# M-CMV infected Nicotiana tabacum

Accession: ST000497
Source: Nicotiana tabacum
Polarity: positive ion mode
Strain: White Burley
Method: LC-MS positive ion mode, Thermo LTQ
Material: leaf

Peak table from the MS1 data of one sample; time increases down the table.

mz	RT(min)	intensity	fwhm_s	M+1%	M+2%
931.6	6.27	1.1e4	3	-	-
892.5	6.27	1.1e4	3	-	-
820.0	6.27	1.0e4	3	-	-
928.8	6.27	8.5e3	4	-	-
338.2	6.27	8.1e3	7	-	-
786.5	6.27	7.9e3	3	-	-
300.4	6.27	7.7e3	8	-	-
603.8	6.27	7.5e3	8	-	-
638.5	6.27	3.7e4	3	32	30
937.9	6.27	3.0e4	3	56	-
698.6	6.27	2.5e4	3	-	-
738.6	6.27	1.8e4	3	51	-
893.7	6.27	1.5e4	8	-	-
636.5	6.27	1.5e4	6	-	-
629.8	6.27	1.3e4	3	-	-
954.7	6.27	1.1e4	6	-	-
948.4	6.27	1.0e4	4	-	-
619.7	6.27	1.0e4	5	-	-
914.6	6.27	9.9e3	4	-	-
788.6	6.27	8.3e3	8	-	-
998.5	6.27	8.1e3	3	-	-
815.5	6.27	8.0e3	3	52	-
989.4	6.27	7.5e3	4	-	-
953.8	6.28	2.3e4	3	54	-
862.9	6.28	1.6e4	11	-	-
890.9	6.28	1.1e4	7	-	-
960.4	6.28	8.0e3	2	-	-
698.2	6.29	2.6e4	3	-	-
864.3	6.29	1.8e4	5	-	-
739.5	6.29	7.6e3	2	-	-
865.4	6.30	1.7e4	2	63	-
760.1	6.30	1.1e4	3	-	-
933.4	6.30	9.0e3	1	-	-
301.2	6.31	2.1e4	5	-	-
601.3	6.31	1.6e4	2	-	-
394.7	6.31	1.5e4	3	-	-
921.5	6.31	1.0e4	3	-	-
200.9	6.31	3.9e4	13	-	-
139.1	6.32	3.0e4	9	-	-
105.1	6.32	2.3e4	6	-	-
288.1	6.32	9.0e3	24	-	-
302.2	6.32	8.3e3	10	-	-
237.1	6.32	8.1e3	9	-	-
200.1	6.33	2.7e4	36	-	-
287.0	6.33	2.2e4	35	-	-
218.1	6.33	1.2e4	32	-	-
303.5	6.34	2.4e4	7	-	-
233.2	6.34	8.9e3	13	-	-
375.4	6.34	8.6e3	5	-	-
97.8	6.34	4.2e4	15	-	-
82.9	6.34	1.1e4	20	-	-
297.9	6.35	1.1e4	8	-	-
207.1	6.35	1.0e4	31	-	-
297.1	6.36	1.0e4	9	-	-
204.1	6.37	4.4e4	25	-	-
203.1	6.37	3.6e4	20	-	-
324.3	6.37	1.3e4	21	-	-
239.2	6.37	1.0e4	22	-	-
202.1	6.37	2.4e4	29	-	-
296.0	6.37	1.9e4	7	-	-
286.2	6.37	1.1e4	10	-	-
94.1	6.37	1.1e4	19	-	-
254.1	6.37	8.9e3	20	-	-
125.1	6.38	1.9e4	22	-	-
222.1	6.38	9.7e3	28	-	-
284.1	6.38	8.3e3	11	-	-
293.1	6.38	7.9e3	9	-	-
294.1	6.38	7.6e3	7	-	-
179.3	6.39	2.2e4	13	-	-
266.1	6.40	1.1e4	28	-	-
231.2	6.40	9.7e3	21	-	-
80.2	6.40	8.2e3	12	-	-
283.1	6.40	8.2e3	16	-	-
299.1	6.40	7.5e3	16	-	-
194.0	6.40	2.0e4	26	-	-
295.1	6.41	2.8e4	11	-	-
232.1	6.41	1.1e4	12	-	-
90.1	6.42	2.4e4	21	-	-
309.0	6.43	1.2e4	16	-	-
105.9	6.44	3.7e4	19	-	-
165.0	6.44	2.4e4	38	-	-
193.2	6.44	1.4e4	34	-	-
394.6	6.44	7.9e3	9	-	-
310.0	6.45	1.1e4	25	-	-
236.1	6.45	8.6e3	27	-	-
251.2	6.45	7.5e3	25	-	-
188.1	6.46	1.7e4	25	-	-
191.1	6.46	8.7e3	20	-	-
213.0	6.47	2.2e4	7	-	-
323.7	6.48	7.6e3	10	-	-
253.2	6.49	7.9e3	20	-	-
211.1	6.51	1.3e4	39	-	-
209.2	6.52	2.0e4	26	-	-
214.1	6.54	9.5e3	25	-	-
303.4	6.56	1.3e4	5	-	-
212.1	6.59	1.5e4	37	-	-
303.4	6.65	8.5e3	3	-	-
210.0	6.74	3.1e4	27	-	-
303.6	6.82	1.6e4	6	-	-
303.6	7.26	1.4e4	3	-	-
